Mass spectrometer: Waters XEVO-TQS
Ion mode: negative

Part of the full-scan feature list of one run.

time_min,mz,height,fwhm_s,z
1.49,288.792,2.5e6,40,-
1.49,155.118,2.3e6,21,-
1.49,94.872,2.3e6,41,-
1.49,170.932,2.3e6,59,-
1.49,253.005,2.2e6,72,-
1.54,172.852,4.5e6,53,-
1.54,287.831,3.6e6,33,-
1.54,325.089,3.3e6,51,-
1.54,171.700,3.2e6,49,-
1.54,298.522,3.1e6,25,-
1.54,203.198,2.4e6,24,-
1.54,268.946,2.4e6,38,-
1.54,256.847,2.2e6,13,-
1.54,156.783,2.1e6,18,-
1.58,164.722,4.0e6,34,-
1.58,256.462,3.2e6,59,-
1.58,298.586,3.2e6,26,-
1.58,479.555,3.1e6,43,-
1.58,135.079,3.1e6,18,-
1.58,172.596,3.0e6,59,-
1.58,287.959,2.8e6,41,-
1.58,288.599,2.7e6,50,-
1.58,173.236,2.6e6,20,-
1.58,135.271,2.6e6,11,-
1.58,298.650,2.6e6,32,-
1.58,284.374,2.5e6,41,-
1.58,256.975,2.0e6,21,-
1.63,134.439,5.3e6,13,-
1.63,172.724,5.2e6,43,-
1.63,114.912,4.9e6,54,-
1.63,58.442,4.4e6,112,-
1.63,134.887,4.1e6,20,-
1.63,114.528,3.7e6,77,-
1.63,478.851,3.4e6,80,-
1.63,133.415,3.4e6,16,-
1.63,180.215,3.1e6,80,-
1.63,146.539,3.1e6,46,-
1.63,125.668,2.7e6,43,-
1.63,325.025,2.6e6,51,-
1.63,135.015,2.5e6,25,-
1.63,174.645,2.5e6,56,-
1.63,170.612,2.3e6,25,-
1.63,119.201,2.3e6,48,-
1.63,232.583,2.1e6,22,-
1.63,268.690,2.1e6,21,-
1.63,632.348,1.9e6,35,-
1.67,133.479,1.0e7,16,-
1.67,61.579,8.8e6,67,-
1.67,135.143,4.7e6,11,-
1.67,135.207,3.1e6,22,-
1.67,479.491,2.9e6,67,-
1.67,499.079,2.6e6,38,-
1.67,134.759,2.4e6,22,-
1.67,126.052,2.3e6,49,-
1.67,265.105,2.0e6,26,-
1.71,478.787,3.9e6,70,-
1.71,451.006,3.7e6,75,-
1.71,254.542,2.7e6,11,-
1.71,632.156,2.6e6,33,-
1.71,499.015,2.6e6,80,-
1.71,125.796,2.5e6,41,-
1.76,478.403,7.6e6,77,-
1.76,116.704,4.1e6,85,-
1.76,256.334,3.0e6,62,-
1.76,498.759,2.7e6,51,-
1.76,253.069,2.2e6,51,-
1.76,125.732,2.2e6,51,-
1.76,632.668,2.1e6,22,-
1.76,420.727,2.1e6,20,-
1.82,151.341,4.3e6,93,-
1.82,171.828,3.2e6,49,-
1.82,180.023,3.1e6,91,-
1.82,498.567,3.0e6,56,-
1.82,117.281,2.7e6,30,-
1.82,218.051,2.4e6,12,-
1.82,241.034,1.9e6,27,-
1.82,165.234,1.7e6,27,-
1.86,450.302,9.5e6,77,-
1.86,450.494,8.1e6,75,-
1.86,116.897,6.1e6,43,-
1.86,116.833,4.9e6,75,-
1.86,478.723,4.7e6,80,-
1.86,117.217,4.0e6,67,-
1.86,451.070,3.9e6,75,-
1.86,179.959,3.6e6,85,-
1.86,123.875,3.4e6,67,-
1.86,284.054,3.0e6,51,-
1.86,168.947,2.5e6,25,-
1.86,168.883,2.2e6,38,-
1.86,576.212,2.1e6,30,-
1.86,203.006,1.9e6,14,-
1.86,398.707,1.8e6,24,-
1.86,119.137,1.4e6,24,-
1.91,450.237,7.8e6,77,-
1.91,147.115,5.4e6,83,-
1.91,116.576,3.8e6,77,-
1.91,146.603,3.5e6,27,-
1.91,498.631,3.3e6,88,-
1.91,180.343,3.0e6,27,-
1.91,242.826,2.9e6,14,-
